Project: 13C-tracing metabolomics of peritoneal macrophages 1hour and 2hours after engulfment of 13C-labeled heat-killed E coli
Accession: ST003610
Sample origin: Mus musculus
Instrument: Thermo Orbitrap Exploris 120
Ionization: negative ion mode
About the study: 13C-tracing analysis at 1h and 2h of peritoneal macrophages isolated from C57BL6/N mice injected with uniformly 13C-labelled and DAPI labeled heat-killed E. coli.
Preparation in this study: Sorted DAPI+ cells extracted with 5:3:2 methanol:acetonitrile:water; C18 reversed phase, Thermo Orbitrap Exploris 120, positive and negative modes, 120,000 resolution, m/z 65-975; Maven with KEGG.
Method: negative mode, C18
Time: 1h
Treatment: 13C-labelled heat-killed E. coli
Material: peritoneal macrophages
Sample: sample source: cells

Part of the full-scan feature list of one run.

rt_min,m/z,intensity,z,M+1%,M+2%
1.92,419.247,9.9e4,-,-,-
1.92,74.289,9.4e4,-,-,-
1.92,365.073,8.2e4,-,-,-
1.92,141.092,7.5e4,-,-,-
1.92,266.147,7.2e4,-,-,-
1.92,385.171,6.9e4,-,-,-
1.92,311.981,6.1e4,-,-,-
1.92,350.125,5.7e4,-,-,-
1.93,195.811,2.3e5,-,-,-
1.93,429.050,1.5e5,-,-,-
1.93,681.335,1.3e5,-,-,-
1.93,383.044,9.9e4,-,-,-
1.93,673.421,8.9e4,-,-,-
1.93,419.021,8.3e4,-,-,-
1.93,275.169,7.6e4,-,-,-
1.93,391.197,7.3e4,-,-,-
1.93,93.824,7.3e4,-,-,-
1.93,641.091,6.4e4,-,-,-
1.93,405.213,5.9e4,-,-,-
1.93,255.160,1.3e5,-,-,-
1.93,417.231,1.0e5,-,-,-
1.93,212.127,6.5e4,-,-,-
1.93,373.242,6.3e4,-,-,-
1.94,371.084,1.4e5,-,-,-
1.94,447.171,8.5e4,-,-,-
1.94,497.168,8.0e4,-,-,-
1.94,305.179,6.8e4,-,-,-
1.94,552.367,6.5e4,-,-,-
1.94,315.181,6.4e4,-,-,-
1.94,357.192,6.2e4,-,-,-
1.94,257.176,3.8e5,1,25,-
1.94,543.445,1.8e5,-,-,-
1.94,321.174,1.7e5,-,-,-
1.94,558.333,1.2e5,-,-,-
1.95,153.869,1.8e5,-,-,-
1.95,152.035,1.3e5,-,-,-
1.95,135.945,8.7e4,-,-,-
1.95,519.355,7.9e4,-,-,-
1.95,415.234,7.1e4,-,-,-
1.95,141.017,5.8e5,-,-,-
1.95,323.169,4.5e5,1,21,-
1.95,165.056,2.9e5,-,-,-
1.95,451.087,2.5e5,-,-,-
1.95,631.311,9.8e4,-,-,-
1.95,904.466,9.6e4,-,-,-
1.95,112.999,9.3e4,-,-,-
1.95,343.071,8.0e4,-,-,-
1.95,214.859,6.4e4,-,-,-
1.96,645.327,6.5e5,1,44,-
1.96,719.441,6.2e5,1,47,-
1.96,877.371,5.4e5,1,44,19
1.96,216.854,5.2e5,-,-,-
1.96,270.207,4.8e5,-,-,-
1.96,695.351,4.0e5,1,55,-
1.96,405.268,3.9e5,1,23,-
1.96,183.012,3.2e5,-,-,-
1.96,77.792,2.5e5,-,-,-
1.96,396.146,2.1e5,-,-,-
1.96,605.352,1.7e5,-,-,-
1.96,341.091,1.7e5,-,-,-
1.96,155.866,1.5e5,-,-,-
1.96,583.381,1.4e5,-,-,-
1.96,93.001,1.4e5,-,-,-
1.96,609.329,1.3e5,-,-,-
1.96,234.820,1.2e5,-,-,-
1.96,409.099,1.2e5,-,-,-
1.96,492.127,1.1e5,-,-,-
1.96,177.095,1.0e5,-,-,-
1.96,125.900,9.1e4,-,-,-
1.96,97.328,8.4e4,-,-,-
1.96,417.156,8.3e4,-,-,-
1.96,329.153,5.0e5,1,23,37
1.96,236.105,4.6e5,-,-,-
1.96,343.213,4.5e5,1,23,-
1.96,221.155,3.7e5,-,-,-
1.96,305.082,1.5e5,-,-,-
1.96,312.117,1.1e5,-,-,-
1.96,356.172,9.2e4,-,-,-
1.96,435.242,9.1e4,-,-,-
1.96,457.236,8.9e4,-,-,-
1.96,507.191,8.3e4,-,-,-
1.96,220.147,7.7e4,-,-,-
1.96,202.076,6.8e4,-,-,-
1.96,331.249,7.6e4,-,-,-
1.96,835.973,7.1e4,-,-,-
1.96,363.185,6.9e4,-,-,-
1.97,387.286,4.3e5,1,22,-
1.97,332.174,2.6e5,-,-,-
1.97,284.223,2.5e5,-,-,-
1.97,291.160,2.2e5,-,-,-
1.97,287.186,1.2e5,-,-,-
1.97,482.254,1.0e5,-,-,-
1.97,144.923,1.0e5,-,-,-
1.97,385.171,9.5e4,-,-,-
1.97,341.180,9.3e4,-,-,-
1.97,165.019,8.6e4,-,-,-
1.97,498.130,5.7e4,-,-,-
1.97,401.302,4.8e5,1,20,-
1.97,337.184,2.8e5,-,-,-
1.97,343.177,7.3e4,-,-,-
1.97,445.247,6.8e4,-,-,-
1.97,239.165,6.2e4,-,-,-
1.98,375.276,2.2e5,-,-,-
1.98,659.342,2.1e5,-,-,-
1.98,963.408,1.9e5,-,-,-
1.98,81.296,1.8e5,-,-,-
1.98,327.218,1.7e5,-,-,-
1.98,217.854,1.6e5,-,-,-
1.98,335.190,1.4e5,-,-,-
1.98,269.176,1.1e5,-,-,-
1.98,383.143,6.4e5,1,15,37
1.98,651.376,5.6e5,1,43,-
1.98,733.457,5.5e5,1,59,12
1.98,709.366,4.1e5,1,40,-
1.98,673.358,3.5e5,1,41,-
1.98,637.360,3.1e5,1,59,-
1.98,410.162,1.6e5,-,-,-
1.98,779.564,1.3e5,-,-,-
1.98,297.244,1.3e5,-,-,-
1.98,358.126,1.2e5,-,-,-
1.98,461.159,5.7e4,-,-,-
1.99,393.172,5.6e5,1,31,-
1.99,323.190,3.5e5,-,-,-
1.99,465.102,2.0e5,-,-,-
1.99,118.016,8.0e4,-,-,-
1.99,404.256,7.5e4,-,-,-
1.99,441.253,5.9e5,1,22,-
1.99,229.181,5.8e5,-,-,-
1.99,329.233,3.3e5,-,-,-
1.99,297.047,9.9e4,-,-,-
1.99,183.103,8.8e4,-,-,-
1.99,391.197,8.0e4,-,-,-
1.99,837.547,6.8e4,-,-,-
2.00,485.279,3.2e5,-,-,-
2.00,289.054,1.9e5,-,-,-
2.00,215.051,1.8e5,-,-,-
2.00,132.868,1.3e5,-,-,-
2.00,457.211,1.0e5,-,-,-
2.00,343.231,8.9e4,-,-,-
2.00,529.305,2.8e5,-,-,-
2.00,911.461,1.9e5,1,57,-
2.00,161.022,1.7e5,-,-,-
2.00,319.231,1.3e5,-,-,-
2.00,251.114,8.5e4,-,-,-
2.01,341.044,4.8e5,-,-,-
2.01,305.067,3.2e5,-,-,-
2.01,343.041,2.0e5,-,-,-
2.01,358.122,1.8e5,-,-,-
2.01,353.070,1.7e5,-,-,-
2.01,687.374,1.3e5,-,-,-
2.01,128.010,8.9e4,-,-,-
2.01,701.594,8.4e4,-,-,-
2.01,253.217,5.7e4,-,-,-
2.01,439.125,4.0e5,-,-,-
2.01,903.965,3.3e5,-,-,-
2.01,397.158,3.2e5,1,40,48
2.01,407.187,3.1e5,-,-,-
2.01,271.192,3.0e5,-,-,-
2.01,665.392,1.7e5,-,-,-
2.01,600.324,1.2e5,-,-,-
2.01,524.299,1.2e5,-,-,-
2.01,367.231,8.6e4,-,-,-
2.01,747.473,4.4e5,1,43,-
2.01,723.382,2.7e5,1,56,-
2.01,412.171,2.6e5,-,-,-
2.01,911.962,1.8e5,2,59,-
2.01,679.407,1.7e5,-,-,-
2.01,299.186,1.6e5,-,-,-
2.01,411.242,1.3e5,-,-,-
2.01,384.176,1.3e5,-,-,-
2.02,305.176,3.5e5,-,-,-
2.02,237.150,2.5e5,-,-,-
2.02,426.186,1.9e5,-,-,-
2.02,147.959,1.4e5,-,-,-
2.02,185.155,1.3e5,-,-,-
2.02,366.087,1.3e5,-,-,-
2.02,503.163,9.6e4,-,-,-
2.02,155.108,9.4e4,-,-,-
2.02,780.918,8.8e4,-,-,-
2.02,84.800,8.5e4,-,-,-
2.02,301.166,6.8e4,-,-,-
2.02,301.202,5.9e4,-,-,-
2.02,395.239,1.7e5,-,-,-
2.02,97.328,1.7e5,-,-,-
2.02,357.228,1.3e5,-,-,-
2.02,585.328,1.2e5,-,-,-
2.02,134.865,7.2e4,-,-,-
2.03,134.897,1.4e5,-,-,-
2.03,83.025,1.2e5,-,-,-
2.03,224.028,4.4e5,-,-,-
2.03,283.192,2.2e5,-,-,-
2.03,431.170,2.0e5,-,-,-
2.03,497.129,1.7e5,-,-,-
2.03,285.065,1.6e5,-,-,-
2.03,299.081,1.0e5,-,-,-
2.04,353.215,3.7e5,1,25,-
2.04,445.186,2.7e5,-,-,-
2.04,363.221,2.0e5,-,-,-
2.04,229.145,1.7e5,-,-,-
2.04,347.094,5.6e5,-,-,-
2.04,946.011,3.4e5,-,-,-
2.04,321.211,2.7e5,-,-,-
2.04,160.936,2.0e5,-,-,-
2.04,806.583,1.4e5,-,-,-
2.04,787.926,1.1e5,-,-,-
2.04,174.887,8.9e4,-,-,-
2.04,497.168,7.6e4,-,-,-
2.04,373.135,6.4e4,-,-,-
2.05,425.258,4.8e5,-,-,-
2.05,967.522,3.3e5,1,50,-
2.05,765.913,2.4e5,1,44,-
2.05,351.221,1.7e5,-,-,-
2.05,443.224,1.6e5,-,-,-
2.05,286.211,1.6e5,-,-,-
2.05,789.417,1.1e5,-,-,-
2.05,297.244,1.0e5,-,-,-
2.05,677.550,9.6e4,-,-,-
2.05,865.579,9.0e4,-,-,-
2.05,489.278,5.3e5,1,29,-
2.05,953.019,1.1e5,-,-,-
2.05,202.076,8.3e4,-,-,-
2.05,375.277,6.3e5,-,-,-
2.05,395.245,4.2e5,-,-,-
2.05,903.463,3.5e5,2,126,-
2.05,966.515,2.7e5,-,-,-
2.05,431.220,2.7e5,-,-,-
2.05,793.579,2.0e5,-,-,-
2.05,772.529,1.9e5,-,-,-
2.05,513.310,1.8e5,-,-,-
2.05,351.188,1.8e5,-,-,-
2.05,136.893,1.5e5,-,-,-
2.05,958.012,1.2e5,-,-,-
2.05,191.108,1.1e5,-,-,-
2.05,255.160,1.0e5,-,-,-
2.05,101.061,9.1e4,-,-,-
2.05,145.027,8.7e4,-,-,-
2.05,125.900,8.3e4,-,-,-
2.05,194.906,7.3e4,-,-,-
2.05,521.119,6.5e4,-,-,-
2.06,349.091,2.6e5,-,-,-
2.06,924.468,1.6e5,-,-,-
2.06,371.226,1.4e5,-,-,-
2.06,227.202,1.3e5,-,-,-
2.06,407.061,1.2e5,-,-,-
2.06,448.167,1.1e5,-,-,-
2.06,343.178,9.4e4,-,-,-
2.06,404.255,7.4e4,-,-,-
2.06,433.263,6.4e4,-,-,-
2.06,945.510,4.1e5,-,-,-
2.06,195.139,3.1e5,-,-,-
2.06,940.965,1.2e5,-,-,-
2.06,147.019,9.6e4,-,-,-
2.07,968.024,3.2e5,-,-,-
2.07,223.134,3.1e5,-,-,-
2.07,501.111,1.5e5,-,-,-
2.07,94.925,1.5e5,-,-,-
2.07,358.127,1.2e5,-,-,-
2.07,421.299,8.0e4,-,-,-
2.07,843.482,2.2e5,-,-,-
2.07,836.475,1.7e5,-,-,-
2.07,343.231,1.6e5,-,-,-
2.07,297.207,1.5e5,-,-,-
2.07,830.475,1.3e5,-,-,-
2.07,773.532,1.2e5,-,-,-
2.07,355.107,1.2e5,-,-,-
2.07,764.523,1.2e5,-,-,-
2.07,851.563,1.0e5,-,-,-
2.07,822.965,1.0e5,-,-,-
2.07,835.973,9.1e4,-,-,-
2.07,106.670,7.8e4,-,-,-
2.07,365.237,7.1e4,-,-,-
2.08,857.675,3.3e5,1,60,-
2.08,871.691,2.8e5,1,57,-
2.08,967.017,2.5e5,-,-,-
2.08,728.560,1.4e5,-,-,-
2.08,439.273,1.2e5,-,-,-
2.08,947.015,1.2e5,-,-,-
2.08,251.060,1.2e5,-,-,-
2.08,702.597,1.1e5,-,-,-
2.08,749.532,9.9e4,-,-,-
2.08,299.081,9.2e4,-,-,-
2.08,843.987,8.4e4,-,-,-
2.08,106.615,8.2e4,-,-,-
2.08,311.117,4.8e5,-,-,-
2.08,371.244,2.6e5,-,-,-
2.08,299.223,2.5e5,-,-,-
2.08,832.606,2.3e5,-,-,-
2.08,837.548,1.7e5,-,-,-
2.08,417.090,1.5e5,-,-,-
2.08,795.924,1.4e5,-,-,-
2.08,330.292,1.3e5,-,-,-
2.08,919.459,1.2e5,-,-,-
2.08,867.954,1.1e5,-,-,-
2.08,788.915,9.1e4,-,-,-
2.09,864.576,1.9e5,-,-,-
2.09,207.139,1.8e5,-,-,-
2.09,957.510,1.6e5,-,-,-
2.09,789.920,1.0e5,-,-,-
2.09,375.306,5.0e5,-,-,-
2.09,489.147,2.3e5,-,-,-
2.09,444.142,2.2e5,-,-,-
2.09,389.285,1.9e5,-,-,-
2.09,353.182,1.2e5,-,-,-
2.09,239.094,8.7e4,-,-,-
2.09,789.612,8.4e4,-,-,-
2.10,241.181,5.5e5,-,-,-
2.10,421.263,3.3e5,-,-,-
2.10,351.217,2.0e5,-,-,-
2.10,359.120,1.9e5,-,-,-
2.10,375.267,1.6e5,-,-,-
2.10,369.259,1.1e5,-,-,-
2.10,850.978,1.1e5,-,-,-
2.10,115.921,1.1e5,-,-,-
2.10,536.406,9.8e4,-,-,-
2.10,68.996,8.5e4,-,-,-
2.10,571.328,3.1e5,-,-,-
2.10,946.513,3.1e5,-,-,-
2.10,787.926,1.7e5,-,-,-
2.10,631.516,1.7e5,-,-,-
2.10,445.139,1.3e5,-,-,-
2.10,243.160,1.3e5,-,-,-
2.10,783.901,1.1e5,-,-,-
2.10,954.010,8.6e4,-,-,-
2.10,561.402,2.9e5,-,-,-
2.10,840.568,1.5e5,-,-,-
2.10,121.016,1.3e5,-,-,-
2.10,281.249,1.1e5,-,-,-
2.10,241.074,1.0e5,-,-,-
2.11,97.328,3.6e5,-,-,-
2.11,850.560,2.4e5,-,-,-
2.11,481.115,2.3e5,-,-,-
2.11,385.171,1.4e5,-,-,-
2.11,241.217,1.3e5,-,-,-
2.11,389.237,1.2e5,-,-,-
2.11,758.416,1.0e5,-,-,-
2.11,199.170,9.4e4,-,-,-
2.11,237.099,7.7e4,-,-,-
2.11,357.247,3.3e5,-,-,-
2.11,342.173,3.0e5,-,-,-
2.11,169.123,2.6e5,-,-,-
2.11,134.897,1.4e5,-,-,-
2.11,448.167,1.4e5,-,-,-
2.11,367.244,1.2e5,-,-,-
2.11,393.223,1.1e5,-,-,-
2.12,846.620,2.1e5,-,-,-
2.12,961.531,2.0e5,-,-,-
2.12,147.959,1.8e5,-,-,-
2.12,167.144,1.6e5,-,-,-
2.12,470.287,1.6e5,-,-,-
2.12,202.076,1.1e5,-,-,-
2.12,817.579,1.1e5,-,-,-
2.12,87.801,1.0e5,-,-,-
2.12,379.297,8.5e4,-,-,-
2.12,778.560,3.0e5,-,-,-
2.12,457.212,3.0e5,-,-,-
2.12,194.082,2.7e5,-,-,-
2.12,361.242,2.3e5,-,-,-
2.12,429.333,2.2e5,-,-,-
2.12,531.248,1.9e5,-,-,-
2.12,293.176,1.5e5,-,-,-
2.12,359.262,1.4e5,-,-,-
2.12,165.019,1.3e5,-,-,-
2.12,820.599,1.3e5,-,-,-
2.12,885.550,1.1e5,-,-,-
2.12,414.169,9.9e4,-,-,-
2.12,373.136,8.6e4,-,-,-
2.13,257.212,5.9e5,1,20,-
2.13,408.269,4.1e5,-,-,-
2.13,524.278,2.2e5,-,-,-
2.13,253.181,2.1e5,-,-,-
2.13,391.270,1.2e5,-,-,-
2.13,663.488,1.1e5,-,-,-
2.13,93.824,2.9e5,-,-,-
2.13,423.145,2.7e5,-,-,-
2.13,766.414,1.9e5,-,-,-
2.14,425.240,1.5e5,-,-,-
2.14,327.218,1.5e5,-,-,-
2.14,393.296,1.5e5,-,-,-
2.14,829.974,1.2e5,-,-,-
2.14,385.154,1.1e5,-,-,-
2.14,439.183,1.0e5,-,-,-
2.14,355.107,1.0e5,-,-,-
2.14,408.269,3.9e5,-,-,-
2.14,842.980,2.1e5,-,-,-
2.14,227.202,1.6e5,-,-,-
2.14,389.255,1.4e5,-,-,-
2.14,366.168,6.2e5,-,-,-
2.14,500.278,6.0e5,-,-,-
2.14,830.592,4.3e5,-,-,-
2.14,503.163,1.9e5,-,-,-
2.14,202.082,1.2e5,-,-,-
2.14,565.246,1.0e5,-,-,-
2.15,269.212,6.0e5,-,-,-
2.15,311.223,2.4e5,-,-,-
2.15,253.145,2.1e5,-,-,-
2.15,344.170,1.7e5,-,-,-
2.15,248.080,1.6e5,-,-,-
2.15,797.549,1.1e5,-,-,-
2.15,426.877,4.4e5,-,-,-
2.15,476.876,4.2e5,-,-,-
